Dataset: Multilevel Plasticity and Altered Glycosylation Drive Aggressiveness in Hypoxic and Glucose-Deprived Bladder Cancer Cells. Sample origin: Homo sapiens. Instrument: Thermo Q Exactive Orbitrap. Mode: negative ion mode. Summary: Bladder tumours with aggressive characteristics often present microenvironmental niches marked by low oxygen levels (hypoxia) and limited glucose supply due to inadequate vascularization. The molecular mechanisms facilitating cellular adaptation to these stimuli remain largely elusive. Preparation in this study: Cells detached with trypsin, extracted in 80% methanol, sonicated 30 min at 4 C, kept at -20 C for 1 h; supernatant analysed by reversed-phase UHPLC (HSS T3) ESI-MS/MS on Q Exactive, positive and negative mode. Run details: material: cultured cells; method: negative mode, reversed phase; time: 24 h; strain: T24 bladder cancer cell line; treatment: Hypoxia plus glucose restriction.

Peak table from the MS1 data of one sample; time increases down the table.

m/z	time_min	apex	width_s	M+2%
826.5639	13.25	1.0e5	69	-
208.9843	13.25	5.7e4	68	-
116.0246	13.25	5.1e4	28	-
146.0045	13.27	9.2e4	41	-
248.9635	13.27	5.9e4	9	-
182.9815	13.27	5.3e4	8	-
141.9177	13.27	4.3e4	28	-
164.0209	13.29	3.9e5	211	-
134.9025	13.29	7.9e4	80	-
146.0042	13.29	6.5e4	25	-
153.0048	13.29	4.5e4	24	-
131.0706	13.29	3.8e4	16	-
146.0196	13.31	1.0e5	25	-
145.0009	13.31	9.2e4	19	-
297.2808	13.31	8.1e4	11	-
112.9915	13.31	6.9e4	37	-
146.9604	13.31	6.5e4	17	-
141.9327	13.31	5.6e4	35	-
117.0547	13.31	5.0e4	20	-
125.9360	13.31	4.4e4	19	-
115.9269	13.31	4.1e4	9	-
886.5568	13.34	4.4e5	184	-
118.0225	13.34	6.1e4	39	-
144.9856	13.34	5.3e4	34	-
118.0112	13.34	4.9e4	23	-
200.9546	13.34	4.8e4	15	-
854.5943	13.34	4.7e4	60	-
860.5413	13.34	4.4e4	20	-
265.0122	13.34	4.4e4	16	-
742.5423	13.34	3.8e4	12	-
183.0035	13.36	6.6e4	53	-
230.9867	13.36	5.0e4	68	-
112.9779	13.38	7.0e4	59	-
118.0078	13.38	6.4e4	49	-
182.9744	13.38	5.6e4	55	-
160.0147	13.38	4.1e4	11	-
166.0506	13.38	4.0e4	15	-
136.0257	13.40	4.9e5	281	-
141.9134	13.40	5.1e4	44	-
201.0163	13.40	4.6e4	15	-
125.9202	13.40	4.1e4	9	-
127.0004	13.40	4.1e4	5	-
522.3242	13.42	4.1e5	9	-
505.3344	13.42	1.3e5	9	-
150.0302	13.42	6.8e4	175	-
509.3289	13.42	5.6e4	9	-
495.3050	13.45	7.2e4	9	-
146.0161	13.45	6.2e4	11	-
187.0974	13.45	4.2e4	13	-
827.5662	13.47	5.6e4	52	-
145.0502	13.47	5.3e4	144	-
276.9948	13.47	4.3e4	13	-
157.0112	13.47	4.0e4	21	-
186.9142	13.47	4.0e4	35	-
179.0320	13.49	2.8e5	268	-
112.9542	13.49	1.8e5	40	-
96.0193	13.49	1.2e5	215	-
156.9912	13.49	6.7e4	20	-
209.9690	13.49	5.5e4	48	-
135.9525	13.49	5.0e4	19	-
227.9741	13.49	4.7e4	83	-
180.0160	13.49	4.6e4	24	-
230.1401	13.49	4.1e4	29	-
172.9579	13.49	4.1e4	12	-
153.0049	13.49	4.0e4	9	-
599.3226	13.51	1.4e5	65	-
169.8771	13.51	1.3e5	75	-
144.9855	13.51	6.6e4	41	-
213.9640	13.51	5.6e4	122	-
112.9802	13.51	4.4e4	33	-
127.9263	13.54	9.3e4	21	-
448.2752	13.56	5.5e4	20	-
349.2430	13.58	1.7e5	21	-
145.9948	13.60	2.4e5	153	-
241.0727	13.60	1.1e5	25	-
600.3256	13.60	5.2e4	33	-
144.9446	13.60	4.8e4	41	-
116.8939	13.60	4.7e4	24	-
348.8705	13.60	4.2e4	20	-
869.5687	13.60	4.0e4	17	-
128.9961	13.65	1.7e5	84	-
134.8884	13.65	5.4e4	15	-
749.5328	13.65	5.0e4	60	-
202.0091	13.69	5.6e4	123	-
154.9650	13.69	4.3e4	107	-
323.2216	13.69	3.8e4	13	-
764.5260	13.71	8.1e4	156	-
843.5537	13.71	5.7e4	83	-
116.9614	13.71	4.1e4	16	-
145.0378	13.71	4.0e4	16	-
116.9335	13.74	1.1e5	25	-
279.2338	13.74	6.1e4	135	-
201.0325	13.74	5.0e4	12	-
110.0068	13.74	4.9e4	89	-
186.9142	13.74	4.6e4	13	-
201.0164	13.74	4.1e4	15	-
182.9819	13.74	4.1e4	31	-
116.0246	13.74	4.0e4	37	-
348.8707	13.74	3.9e4	12	-
248.9635	13.76	4.9e4	8	-
248.0807	13.78	5.0e5	23	-
852.5795	13.78	7.6e4	115	-
182.9851	13.78	7.5e4	8	-
249.0782	13.78	6.9e4	15	-
146.0165	13.78	6.3e4	67	-
128.9960	13.80	1.7e5	5	-
156.9912	13.80	6.8e4	21	-
511.3058	13.80	6.1e4	29	-
146.9605	13.80	5.1e4	24	-
134.8874	13.80	5.1e4	116	-
158.9869	13.83	5.6e4	49	-
135.0438	13.83	4.6e4	19	-
118.0222	13.83	4.6e4	40	-
158.0269	13.85	4.6e4	17	-
148.9059	13.87	4.1e5	19	-
176.8810	13.87	4.8e4	7	-
269.2494	13.87	4.5e4	35	-
131.0706	13.87	3.9e4	31	-
136.9415	13.89	5.4e4	68	-
114.9332	13.91	3.1e5	227	-
726.5191	13.91	6.9e4	223	-
223.0287	13.91	5.6e4	155	-
752.5375	13.91	5.5e4	91	-
853.5821	13.91	5.1e4	32	-
490.7123	13.91	4.7e4	11	-
200.0327	13.91	4.7e4	55	-
152.9858	13.91	4.3e4	35	-
746.5159	13.94	1.2e5	165	-
828.5793	13.94	8.7e4	138	-
740.5006	13.94	8.1e4	119	-
845.5702	13.94	5.3e4	53	-
144.9866	13.94	5.1e4	16	-
166.0506	13.94	4.6e4	75	-
116.8939	13.94	4.6e4	8	-
137.0237	13.94	4.2e4	107	-
200.9547	13.94	4.2e4	17	-
169.8741	13.94	4.1e4	23	-
603.3262	13.94	3.9e4	19	-
165.0407	13.96	1.0e5	135	-
112.9887	13.96	6.7e4	97	-
285.9929	13.96	5.6e4	150	-
215.0095	13.96	5.1e4	88	-
313.0795	13.96	4.9e4	35	-
153.8680	13.96	4.6e4	28	-
146.0160	13.98	5.3e4	21	-
183.0043	13.98	5.1e4	9	-
860.5409	13.98	4.7e4	32	-
118.0092	13.98	3.9e4	24	-
116.9345	14.00	1.1e5	8	-
255.0885	14.00	5.0e4	11	-
128.9961	14.03	1.6e5	20	-
182.9852	14.05	9.5e4	92	-
248.9685	14.05	8.5e4	151	-
230.1401	14.05	5.0e4	43	-
116.9613	14.05	4.4e4	5	-
99.0078	14.05	4.0e4	13	-
148.9059	14.07	4.9e5	16	-
133.0150	14.07	9.2e4	16	-
135.0443	14.07	6.2e4	24	-
103.0391	14.07	4.5e4	134	-
186.9143	14.07	4.0e4	8	-
172.1421	14.07	3.9e4	8	-
118.0097	14.07	3.8e4	17	-
173.0816	14.07	3.8e4	24	-
116.9334	14.09	1.0e5	19	-
208.9845	14.09	4.1e4	11	-
348.8706	14.09	3.8e4	19	-
183.9918	14.11	1.9e5	228	-
285.0089	14.11	4.1e4	37	-
158.9905	14.14	4.0e4	7	-
106.0401	14.14	3.8e4	15	-
464.6965	14.16	4.9e4	24	-
621.4392	14.18	6.7e4	8	-
134.0352	14.18	4.9e4	104	-
116.9612	14.18	4.4e4	15	-
158.0467	14.18	4.4e4	15	-
857.5221	14.20	4.5e5	45	-
750.5317	14.20	3.7e5	111	-
767.5214	14.20	2.1e5	120	-
95.9751	14.20	1.2e5	136	-
477.7043	14.20	1.2e5	16	-
836.5403	14.20	7.0e4	122	-
423.2804	14.20	4.8e4	17	-
116.8940	14.20	4.8e4	8	-
135.9525	14.20	4.7e4	20	-
819.5199	14.20	4.6e4	49	-
188.0213	14.20	4.6e4	47	-
490.7119	14.20	4.2e4	12	-
188.9354	14.20	4.0e4	51	-
119.0242	14.20	4.0e4	15	-
156.9911	14.23	7.4e4	12	-
133.0513	14.23	7.0e4	227	-
845.5703	14.23	5.7e4	29	-
111.9365	14.23	5.0e4	21	-
460.7659	14.23	4.9e4	21	-
368.2431	14.23	4.0e4	36	-
344.9580	14.25	4.1e4	58	-
169.8771	14.27	1.8e5	47	-
463.2853	14.27	7.1e4	44	-
370.9938	14.27	4.0e4	12	-
148.9059	14.29	4.5e5	11	-
152.0095	14.32	5.6e4	154	-
117.0548	14.32	4.4e4	87	-
142.9233	14.34	4.9e5	70	-
127.9265	14.34	9.0e4	82	-
146.0202	14.34	7.7e4	56	-
738.5120	14.34	5.9e4	79	-
157.9004	14.36	2.2e5	178	-
722.4992	14.36	1.5e5	88	-
146.9176	14.36	4.4e4	12	-
160.0148	14.36	3.8e4	25	-
156.9912	14.38	6.8e4	16	-
133.0150	14.40	9.6e4	39	-
146.0045	14.40	6.5e4	44	-
185.1181	14.40	4.7e4	12	-
182.9819	14.40	4.1e4	9	-
762.5679	14.40	3.9e4	8	-
168.9889	14.40	3.8e4	15	-
183.0038	14.43	5.1e4	5	-
183.0422	14.43	4.6e4	95	-
118.0093	14.43	4.2e4	17	-
148.9059	14.45	5.1e5	43	-
116.0246	14.45	5.0e4	72	-
135.0440	14.45	4.8e4	8	-
144.1104	14.47	3.9e4	43	-
311.2966	14.49	3.1e5	9	-
739.4891	14.49	8.2e4	82	-
723.5008	14.49	6.7e4	83	-
854.5943	14.49	5.2e4	50	-
313.0795	14.49	4.5e4	9	-
460.7658	14.52	6.3e4	39	-
112.9541	14.54	9.2e4	19	-
146.0183	14.54	7.4e4	23	-
145.0008	14.54	4.1e4	7	-
356.9767	14.54	4.1e4	16	-
134.9356	14.54	3.8e4	31	-
307.1560	14.56	5.8e4	76	-
137.9660	14.56	4.7e4	44	-
337.3124	14.58	3.7e5	12	-
778.5587	14.58	1.5e5	104	-
855.5065	14.58	6.6e4	70	-
200.0326	14.58	5.3e4	68	-
829.5823	14.58	5.3e4	132	-
194.9058	14.58	4.8e4	11	-
353.3438	14.58	4.8e4	11	-
98.1728	14.58	4.7e4	39	-
830.5951	14.61	1.5e5	154	-
888.5696	14.61	8.1e4	139	-
116.9333	14.63	1.4e5	13	-
133.0152	14.63	7.7e4	9	-
112.9542	14.65	6.8e4	22	-
360.9712	14.65	4.0e4	27	-
146.0199	14.67	7.9e4	34	-
156.9907	14.67	6.1e4	9	-
910.5573	14.67	5.5e4	55	-
135.0440	14.67	4.4e4	17	-
379.3594	14.67	4.2e4	11	-
112.9806	14.67	3.8e4	35	-
194.8559	14.70	4.0e4	20	-
128.9960	14.72	1.5e5	5	-
269.8122	14.72	4.1e4	13	-
323.2216	14.72	3.9e4	34	-
116.9336	14.74	1.5e5	9	-
909.5538	14.74	1.0e5	64	-
446.7492	14.74	7.3e4	64	-
738.5122	14.74	4.8e4	27	-
116.9238	14.74	4.2e4	46	-
127.0393	14.74	4.1e4	21	-
230.9867	14.74	3.9e4	15	-
118.0103	14.74	3.8e4	27	-
377.2743	14.76	9.6e4	31	-
847.5393	14.76	5.7e4	58	-
173.0816	14.76	4.7e4	60	-
269.2495	14.78	4.3e4	72	-
180.0160	14.78	4.2e4	28	-
171.0663	14.78	4.1e4	34	-
294.9831	14.78	3.8e4	26	-
212.8349	14.83	4.6e4	28	-
182.9968	14.83	4.0e4	32	-
182.9219	14.83	3.9e4	15	-
133.0148	14.87	8.3e4	11	-
463.3118	14.87	5.6e4	32	-
90.0267	14.87	4.7e4	40	-
313.0796	14.87	3.9e4	24	-
118.0226	14.90	4.1e4	11	-
227.9741	14.90	4.0e4	28	-
808.5098	14.92	1.0e5	62	-
363.3283	14.92	6.4e4	7	-
215.0096	14.92	4.1e4	22	-
748.5716	14.94	1.3e5	77	-
156.9911	14.94	6.3e4	27	-
230.1402	14.94	4.6e4	47	-
188.9353	14.94	4.2e4	9	-
715.5148	14.94	4.1e4	23	-
84.0080	14.96	1.1e5	107	-
83.0240	14.99	5.6e5	231	-
220.9627	14.99	4.4e4	22	-
172.1421	14.99	4.1e4	28	-
183.0422	14.99	3.8e4	24	-
169.8771	15.01	2.2e5	70	-
116.9337	15.01	1.6e5	11	-
127.0005	15.01	5.1e4	97	-
154.9420	15.01	4.3e4	67	-
738.4832	15.01	4.2e4	12	-
146.0233	15.01	4.1e4	11	-
214.8329	15.03	4.2e4	56	-
103.0027	15.05	7.2e4	206	-
478.2062	15.05	4.6e4	7	-
804.5793	15.08	5.4e5	106	15
793.5381	15.08	3.6e5	114	-
821.5696	15.08	2.4e5	123	-
766.5159	15.08	1.5e5	98	-
805.4910	15.08	1.2e5	42	-
268.0060	15.08	9.7e4	134	-
171.8739	15.08	8.4e4	110	-
116.9234	15.08	4.0e4	7	-
747.5689	15.10	3.0e5	78	-
802.5638	15.10	2.9e5	167	-
748.5192	15.10	2.7e5	74	-
807.5063	15.10	2.2e5	62	-
725.5153	15.10	1.3e5	224	-
764.5579	15.10	1.3e5	64	-
831.5983	15.10	9.2e4	122	-
765.5040	15.10	8.9e4	60	-
248.0806	15.10	6.7e4	64	-
911.5678	15.10	6.1e4	94	-
719.5376	15.10	6.0e4	58	-
749.5793	15.10	5.8e4	48	-
719.4903	15.10	4.2e4	11	-
462.3278	15.10	4.1e4	22	-
187.0134	15.12	4.5e5	223	-
779.5626	15.12	7.3e4	98	-
135.0443	15.12	5.7e4	34	-
133.0149	15.14	8.2e4	15	-
144.9001	15.14	4.2e4	24	-
146.0044	15.17	5.6e4	16	-
381.3753	15.17	4.5e4	12	-
148.9059	15.19	5.1e5	17	-
128.9961	15.19	1.6e5	30	-
585.4870	15.21	6.1e4	16	-
156.9901	15.21	5.7e4	19	-
145.0864	15.21	5.1e4	111	-
99.0078	15.25	4.6e4	38	-
206.9888	15.25	4.5e4	20	-
188.0324	15.25	4.3e4	24	-
170.0103	15.25	4.1e4	16	-
118.0198	15.25	3.9e4	31	-
158.8705	15.28	3.2e5	150	-
906.6202	15.28	2.9e5	11	-
160.8678	15.28	2.7e5	131	-
132.9227	15.28	2.4e5	224	-
887.5636	15.28	1.9e5	185	-
117.9182	15.28	1.4e5	226	-
155.0209	15.28	1.4e5	99	-
923.6104	15.28	1.3e5	9	-
128.9960	15.28	1.3e5	9	-
156.9805	15.28	1.2e5	33	-
162.8656	15.28	1.2e5	17	-
862.5576	15.28	1.1e5	84	-
896.5910	15.28	1.1e5	9	46
133.0147	15.28	7.5e4	11	-
860.6129	15.28	6.8e4	5	-
806.4945	15.28	6.0e4	36	-
688.4950	15.28	5.4e4	106	-
790.5635	15.28	5.0e4	50	-
169.0265	15.28	4.8e4	62	-
137.9660	15.28	4.5e4	25	-
248.9635	15.28	4.1e4	19	-
183.1026	15.28	3.9e4	15	-
167.8772	15.30	2.6e5	127	-
118.9260	15.30	2.3e5	144	-
146.9592	15.30	8.0e4	78	-
185.0327	15.30	7.8e4	226	-
146.0044	15.30	6.5e4	23	-
134.8885	15.30	6.3e4	76	-
113.0235	15.30	5.7e4	172	-
196.8531	15.30	5.6e4	23	-
847.5403	15.30	4.6e4	7	-
131.0706	15.30	4.5e4	50	-
459.3286	15.30	4.5e4	15	-
619.2913	15.30	4.0e4	11	-
145.9231	15.30	3.8e4	15	-
192.8834	15.32	1.4e5	140	-
136.8980	15.32	6.1e4	139	-
180.8398	15.32	5.6e4	25	-
190.8838	15.34	1.8e5	91	-
178.8433	15.34	6.8e4	140	-
146.0193	15.34	6.7e4	16	-
257.9399	15.34	6.4e4	163	-
208.0979	15.34	5.0e4	135	-
148.0255	15.34	4.6e4	111	-
118.0224	15.34	4.2e4	11	-
128.0093	15.34	3.8e4	8	-
569.4555	15.37	2.8e5	8	-
159.9752	15.37	2.8e5	226	-
211.0487	15.37	2.3e5	336	-
542.4361	15.37	9.5e4	8	-
155.8651	15.37	9.1e4	16	-
176.8430	15.37	9.0e4	75	-
860.5417	15.37	8.7e4	38	-
